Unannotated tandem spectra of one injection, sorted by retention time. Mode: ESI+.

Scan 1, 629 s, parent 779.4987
tall (>30%)	184.0704; 643.5232; 644.5264
medium (5-30%)	146.9677; 146.9833; 164.9916; 200.9553; 226.9524; 494.2726; 510.2896; 596.4909; 597.4954; 644.4442; 721.4570

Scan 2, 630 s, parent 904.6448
tall (>30%)	216.9214; 226.9472; 836.6622; 837.6619
medium (5-30%)	135.0083; 158.9625; 218.9173; 362.9229; 430.8991; 494.2897; 643.4922; 837.5206; 838.6663; 858.6436

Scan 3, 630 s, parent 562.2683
tall (>30%)	494.2871; 495.2760
medium (5-30%)	120.9823; 147.0906; 226.9510; 274.1646; 494.2174; 496.2950; 559.5211; 560.3288; 560.4888; 560.5305

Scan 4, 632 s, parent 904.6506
tall (>30%)	226.9509; 836.6563; 837.6617; 838.6718
medium (5-30%)	216.9196; 218.9208; 294.9344; 362.9276; 430.9217; 494.2897; 630.2151; 630.2661; 836.5101; 839.6655

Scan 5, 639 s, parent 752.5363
tall (>30%)	616.5618; 617.5674
medium (5-30%)	618.5664
short (<5%)	135.0038; 146.9818; 164.9949; 184.0750; 569.4506; 616.3549; 617.4044; 619.5763; 693.4510; 709.3750; 710.3960

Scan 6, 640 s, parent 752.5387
tall (>30%)	616.5611; 617.5659
medium (5-30%)	146.9786; 616.4504; 618.5643; 709.3796; 711.3774
short (<5%)	184.0699; 569.4473; 668.5931; 693.4621; 710.3903; 711.2980; 712.3723

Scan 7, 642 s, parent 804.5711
tall (>30%)	668.5945; 669.5962
medium (5-30%)	184.0736; 670.6035
short (<5%)	146.9811; 185.0797; 226.9488; 619.4849; 668.3792; 669.4184; 670.4932; 671.5847; 671.6348; 743.4708

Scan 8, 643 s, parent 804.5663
tall (>30%)	668.5903; 669.5941
medium (5-30%)	184.0736; 670.5900
short (<5%)	146.9836; 619.4633; 668.3374; 668.3999; 668.4421; 670.5160; 671.6140; 743.4702

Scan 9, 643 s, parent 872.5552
tall (>30%)	158.9637; 226.9505; 668.5942
medium (5-30%)	226.9114; 227.9468; 669.5915; 868.6844; 869.6916
short (<5%)	146.9820; 158.9135; 225.1195; 669.5254; 670.5968; 806.6069

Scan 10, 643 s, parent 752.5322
tall (>30%)	616.5612; 617.5654; 709.3803; 711.3740
medium (5-30%)	184.0701; 618.5807; 668.5535; 668.5972; 693.4298; 709.2648; 710.3135; 710.3752; 711.3257; 712.3689

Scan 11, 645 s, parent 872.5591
tall (>30%)	158.9626; 226.9518
medium (5-30%)	159.9700; 668.5995; 669.5951; 868.6743; 869.6950
short (<5%)	216.9220; 227.9562; 270.9572; 421.2316; 670.6017; 802.5374; 870.6815

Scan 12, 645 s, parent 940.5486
tall (>30%)	158.9654; 226.9512; 668.5912
medium (5-30%)	227.9550; 294.9358; 669.5963; 868.7018; 869.6865
short (<5%)	226.8851; 430.9285; 474.9287; 669.4518; 670.5711; 870.6859

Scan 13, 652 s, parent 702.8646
tall (>30%)	184.0732; 226.9515
medium (5-30%)	158.9628; 227.9520; 294.9384; 362.9222; 421.2265; 495.2923
short (<5%)	124.9847; 185.0826; 200.9489; 297.0027; 298.0208; 510.2393

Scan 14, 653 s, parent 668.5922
tall (>30%)	311.2945; 668.5931
medium (5-30%)	134.9995; 158.9649; 226.9545; 264.2607; 282.2756; 300.2879; 311.2329; 312.2512; 312.3006; 648.6254; 666.5625; 666.6420

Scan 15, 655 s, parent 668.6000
tall (>30%)	311.2947; 668.5962
medium (5-30%)	226.9531; 264.2701; 265.2613; 282.2830; 283.2593; 300.2849; 312.2948; 648.6410; 649.6447; 666.6478
short (<5%)	312.2538; 318.2940

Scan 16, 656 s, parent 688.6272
tall (>30%)	688.6234
medium (5-30%)	226.9543; 317.2084; 619.5289; 620.5454; 685.4450; 686.4556; 686.6021
short (<5%)	260.9074; 421.2413; 494.2520; 618.5829; 650.4634; 685.5237

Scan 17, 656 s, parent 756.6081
tall (>30%)	688.6240; 689.6256
medium (5-30%)	184.0746; 619.5337; 620.5373; 686.6105; 688.5030; 689.5325; 690.6370
short (<5%)	146.9787; 226.9525; 421.2310; 689.4057; 689.4883

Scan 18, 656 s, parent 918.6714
tall (>30%)	850.6742; 851.6813
medium (5-30%)	158.9637; 226.9288; 226.9556; 780.5610; 852.6424; 852.7017; 853.6835
short (<5%)	510.2829; 850.4337; 851.4896; 852.5888; 872.6314

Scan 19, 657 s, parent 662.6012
tall (>30%)	311.2968; 662.6035
medium (5-30%)	264.2720; 300.2874; 421.2325; 660.5987
short (<5%)	163.1385; 226.9424; 278.2769; 296.2148; 321.1510; 341.2820; 527.2026; 659.5958

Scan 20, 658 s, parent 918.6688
tall (>30%)	226.9532; 850.6746; 851.6810
medium (5-30%)	850.5563; 852.6893; 853.6899
short (<5%)	146.9778; 158.9637; 216.9311; 294.9458; 472.3089; 599.4965; 850.4491; 851.5157

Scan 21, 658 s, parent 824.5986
tall (>30%)	688.6251; 689.6254
medium (5-30%)	158.9651; 226.9518; 264.2574; 422.2247; 494.2895; 639.4940; 641.4968; 686.6241; 687.6061; 689.4806; 690.6248; 765.5135

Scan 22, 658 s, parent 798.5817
tall (>30%)	662.6055; 663.6057
medium (5-30%)	146.9817; 184.0768; 226.9420; 660.5806; 662.4531; 664.6069
short (<5%)	134.1045; 204.0518; 429.2194; 642.3547; 663.4576

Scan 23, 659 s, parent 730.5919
tall (>30%)	662.6003; 663.6083
medium (5-30%)	184.0712; 660.5723; 664.6157
short (<5%)	421.2138; 661.5900; 662.4092; 663.4257; 663.4613; 664.4693; 685.4373; 686.4457; 728.4709

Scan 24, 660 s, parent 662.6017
tall (>30%)	662.6027
medium (5-30%)	158.9636; 278.2627; 278.2898; 311.2878; 421.2291; 494.2991; 527.2172; 660.5468; 660.5826
short (<5%)	282.2786; 318.2635

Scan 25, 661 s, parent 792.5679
tall (>30%)	184.0721; 656.5897; 657.5897
medium (5-30%)	185.0728; 656.4869; 658.5784
short (<5%)	158.9657; 226.9434; 421.2024; 656.3641; 656.4066; 660.6046; 666.4683; 723.6393

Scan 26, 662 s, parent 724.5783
tall (>30%)	656.5945; 657.5911
medium (5-30%)	657.5145; 658.6038; 685.4474
short (<5%)	146.9840; 315.0002; 543.5007; 653.5515; 658.5434; 660.5840; 666.5126; 686.4371; 722.6104

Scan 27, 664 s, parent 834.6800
tall (>30%)	158.9659; 226.9498; 834.6790
medium (5-30%)	362.9188; 430.9173; 494.2858; 495.2830; 630.5814; 631.5718
short (<5%)	184.0751; 218.9177; 630.2532; 630.5333; 631.2534

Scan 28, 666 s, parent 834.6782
tall (>30%)	158.9650; 226.9527; 834.6780
medium (5-30%)	362.9197; 494.2463; 494.2907; 495.2715; 630.2568; 630.5829; 631.5769
short (<5%)	146.9861; 362.9512; 430.9249; 630.2003

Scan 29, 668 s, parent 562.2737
tall (>30%)	494.2857; 495.2878
medium (5-30%)	135.0072; 559.5096; 560.5017
short (<5%)	199.0762; 239.9414; 240.0036; 492.2702; 495.2014; 560.2606

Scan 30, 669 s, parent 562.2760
tall (>30%)	494.2885; 495.2897
medium (5-30%)	158.9634; 492.2566; 495.2040; 496.2982; 559.5072; 560.5146
short (<5%)	164.1125; 222.9769; 233.0807; 273.9240; 289.0429; 425.2151

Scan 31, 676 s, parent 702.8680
tall (>30%)	226.9515
medium (5-30%)	158.9626; 184.0732; 294.9379; 495.2813
short (<5%)	226.8627; 227.9476; 228.9553; 321.1446; 362.9106; 421.2361; 430.9154; 494.2294; 510.2874

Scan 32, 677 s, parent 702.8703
tall (>30%)	158.9647; 226.9512
medium (5-30%)	184.0753; 495.2858
short (<5%)	216.9312; 226.8812; 227.9562; 228.9601; 294.9336; 362.9429; 364.9879; 421.2319; 430.9037; 494.2938

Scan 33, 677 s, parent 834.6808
tall (>30%)	226.9529; 362.9224; 494.2842; 834.6798
medium (5-30%)	135.0058; 158.9640; 184.0708; 270.9684; 294.9413; 430.9151; 495.2863; 562.2792; 630.2626; 631.2584

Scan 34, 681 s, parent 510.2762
tall (>30%)	510.2793
medium (5-30%)	158.9616; 228.2066; 239.0146; 373.2300
short (<5%)	172.1003

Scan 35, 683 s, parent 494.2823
tall (>30%)	494.2808
short (<5%)	135.0032; 158.9632; 240.0197; 423.2445

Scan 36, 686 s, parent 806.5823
tall (>30%)	670.6086; 671.6103
medium (5-30%)	672.6113
short (<5%)	146.9817; 184.0748; 226.9584; 270.9852; 627.5334; 671.4423; 672.4993; 673.6053; 674.6072; 751.5167

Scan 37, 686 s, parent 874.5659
tall (>30%)	158.9641; 226.9509
medium (5-30%)	670.6115; 671.6077
short (<5%)	146.9821; 159.9591; 163.0397; 627.4805; 670.4848; 671.5342; 672.6221; 808.4774; 810.4990; 810.5964

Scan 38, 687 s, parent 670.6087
tall (>30%)	670.6077
short (<5%)	670.3422

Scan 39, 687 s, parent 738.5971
tall (>30%)	670.6078; 671.6115
medium (5-30%)	672.6159
short (<5%)	671.4178

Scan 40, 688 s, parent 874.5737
tall (>30%)	158.9646; 226.9511; 670.6104
medium (5-30%)	671.6045
short (<5%)	158.9948; 226.8811; 227.9563; 421.2328; 627.5267; 670.4355; 670.5299; 672.6099; 672.6455; 810.6080

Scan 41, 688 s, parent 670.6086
tall (>30%)	670.6085

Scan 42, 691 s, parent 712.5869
tall (>30%)	644.5941; 645.5964
medium (5-30%)	644.4987; 646.5980
short (<5%)	264.2444; 316.2669; 421.2298; 510.2995; 630.6010; 644.3760; 645.3651; 645.4404; 646.4841; 647.6188

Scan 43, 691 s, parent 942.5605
tall (>30%)	226.9497
medium (5-30%)	158.9635; 294.9349; 670.6068; 671.6185
short (<5%)	158.9268; 227.9530; 295.9470; 299.1206; 299.1851; 670.4486; 671.5610; 672.6212; 810.5781

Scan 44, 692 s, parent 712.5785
tall (>30%)	644.5905; 645.5917
medium (5-30%)	646.6028
short (<5%)	311.1077; 644.3802; 646.4841; 647.5547; 647.5955

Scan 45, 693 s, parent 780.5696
tall (>30%)	644.5925; 645.5964
medium (5-30%)	146.9789; 184.0729; 646.6054
short (<5%)	135.0046; 158.9656; 595.4539; 644.4265; 645.4414; 647.6203; 670.5960; 721.4827; 778.5183

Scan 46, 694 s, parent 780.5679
tall (>30%)	644.5929; 645.5961
medium (5-30%)	146.9786; 184.0726; 646.6039
short (<5%)	125.0041; 164.9890; 573.4886; 575.4861; 595.4681; 645.4162; 645.4758; 647.5997; 670.6116

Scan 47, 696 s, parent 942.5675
tall (>30%)	158.9620; 226.9516
medium (5-30%)	294.9377; 670.6153
short (<5%)	158.9053; 158.9241; 227.9543; 294.8779; 337.0344; 494.2852; 670.5084; 671.5049; 671.6081; 672.6128

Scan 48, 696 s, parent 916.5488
tall (>30%)	158.9621; 226.9505
medium (5-30%)	227.9524; 294.9352; 644.5875; 645.5889
short (<5%)	226.8699; 267.1467; 267.1734; 511.2638; 644.4934; 644.5326; 670.5878; 850.6771

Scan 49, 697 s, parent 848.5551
tall (>30%)	158.9639; 226.9469; 644.5926
medium (5-30%)	146.9840; 645.6003; 646.5987; 670.6197
short (<5%)	204.0579; 227.9556; 510.2730; 597.4636; 644.4868; 780.5514; 846.4323

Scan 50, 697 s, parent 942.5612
tall (>30%)	158.9657; 226.9496
medium (5-30%)	294.9384; 670.5662; 670.6146; 671.5639; 671.6052
short (<5%)	159.9630; 227.9554; 228.9522; 627.5221; 670.5001; 672.6098; 810.6143

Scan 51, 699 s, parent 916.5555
tall (>30%)	158.9635; 226.9510
medium (5-30%)	294.9376; 644.5887; 645.5913
short (<5%)	135.0013; 146.9838; 158.9292; 227.9488; 270.9712; 644.4863; 646.5920; 670.5923; 783.5673

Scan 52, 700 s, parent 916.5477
tall (>30%)	158.9640; 226.9516
medium (5-30%)	294.9293; 644.5940; 645.6003
short (<5%)	134.9966; 146.9816; 158.9334; 226.8900; 227.9568; 270.9559; 646.2067; 720.4840; 850.6924

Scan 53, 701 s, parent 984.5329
tall (>30%)	226.9497
medium (5-30%)	158.9629; 294.9362; 365.1241; 644.5932
short (<5%)	159.9881; 227.9525; 228.9554; 270.9804; 299.0595; 355.0669; 362.9131; 645.5608; 645.6069

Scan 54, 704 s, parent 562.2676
tall (>30%)	494.2828; 495.2841
medium (5-30%)	134.9984; 242.0767; 495.2039; 495.2400; 496.2996; 559.4871; 559.5681; 560.4662; 560.5062
short (<5%)	492.2412

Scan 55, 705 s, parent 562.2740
tall (>30%)	494.2788
medium (5-30%)	135.0034; 492.2698; 494.1729; 495.2450; 495.2831; 496.3153; 559.5545; 560.5145; 560.5501
short (<5%)	492.2287; 521.0712; 559.3421; 559.5168

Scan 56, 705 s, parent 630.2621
tall (>30%)	494.2801; 495.2888
medium (5-30%)	135.0009; 158.9662; 226.9497; 264.2586; 359.1317; 492.2568; 494.1461; 496.2956; 560.5124
short (<5%)	162.0468; 229.1436; 492.2103

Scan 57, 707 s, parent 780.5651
tall (>30%)	146.9817; 184.0744; 644.5941; 645.6014
medium (5-30%)	134.9963; 226.9508; 494.2878; 510.2274; 510.2778; 573.5011; 595.4692; 644.4913; 646.5888; 647.5562

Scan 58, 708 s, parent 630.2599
tall (>30%)	494.2838; 495.2892
medium (5-30%)	134.9973; 158.9613; 200.9527; 226.9539; 229.1425; 264.2177; 264.2645; 270.9455; 270.9787; 494.1922; 495.2202; 496.2959

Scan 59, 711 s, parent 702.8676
tall (>30%)	226.9524
medium (5-30%)	158.9652; 184.0760; 227.9587; 294.9377; 362.9240
short (<5%)	159.9640; 174.9642; 228.9586; 296.9567; 495.2649; 495.3029; 497.2769; 700.6373

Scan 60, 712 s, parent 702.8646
tall (>30%)	226.9505
medium (5-30%)	158.9617; 184.0730; 362.9185; 495.2988
short (<5%)	158.9278; 162.0481; 227.9500; 294.9236; 333.1919; 439.0190; 494.2799; 700.5880; 700.6646

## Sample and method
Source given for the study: animalia
Mass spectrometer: maXis
Preparation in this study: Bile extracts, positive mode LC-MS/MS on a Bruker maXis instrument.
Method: positive mode LC-MS/MS, maXis
Material: bile
Data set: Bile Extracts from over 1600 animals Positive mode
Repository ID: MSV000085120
